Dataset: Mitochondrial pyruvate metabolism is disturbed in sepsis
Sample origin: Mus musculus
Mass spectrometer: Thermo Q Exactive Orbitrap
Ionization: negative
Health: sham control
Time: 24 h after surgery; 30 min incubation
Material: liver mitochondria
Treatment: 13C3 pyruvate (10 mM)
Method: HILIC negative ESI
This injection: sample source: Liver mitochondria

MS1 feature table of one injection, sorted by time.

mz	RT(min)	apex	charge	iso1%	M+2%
1002.543	1.08	5.5e5	-	-	-
1043.544	1.08	5.2e5	2	106	-
872.032	1.08	4.6e5	-	-	-
552.035	1.09	4.9e6	1	24	4
567.006	1.09	4.5e6	-	-	-
402.998	1.09	4.4e6	1	11	6
649.008	1.09	4.2e6	1	17	5
731.010	1.09	3.4e6	1	22	7
813.012	1.09	2.9e6	1	21	9
365.029	1.09	1.5e6	1	11	14
977.015	1.09	1.0e6	1	27	-
887.027	1.09	7.1e5	2	60	-
529.037	1.09	6.6e5	1	20	-
831.032	1.09	5.1e5	2	59	-
70.339	1.09	4.8e5	-	-	-
485.002	1.10	4.7e6	1	13	7
320.995	1.10	3.3e6	1	9	-
156.991	1.10	1.9e6	-	-	-
283.027	1.10	1.7e6	1	10	17
145.098	1.10	1.2e6	-	-	-
961.543	1.10	9.4e5	1	17	-
120.066	1.10	5.9e5	-	-	-
166.072	1.11	2.2e6	1	6	-
227.100	1.11	7.6e5	-	-	-
238.993	1.11	5.6e5	-	-	-
212.074	1.16	1.5e7	-	-	-
99.009	1.17	1.0e6	-	-	-
154.062	1.18	1.2e6	-	-	-
236.064	1.18	4.9e5	-	-	-
258.181	1.18	4.9e5	-	-	-
463.011	1.19	8.2e5	-	-	-
217.002	1.20	1.9e6	-	-	-
381.007	1.20	7.4e5	1	11	-
201.025	1.21	2.0e6	-	-	-
141.014	1.21	1.3e6	-	-	-
99.009	1.21	1.1e6	-	-	-
299.004	1.21	9.4e5	-	-	-
192.087	1.21	5.8e5	-	-	-
141.020	1.33	1.0e6	-	-	-
94.030	1.39	1.3e6	-	-	-
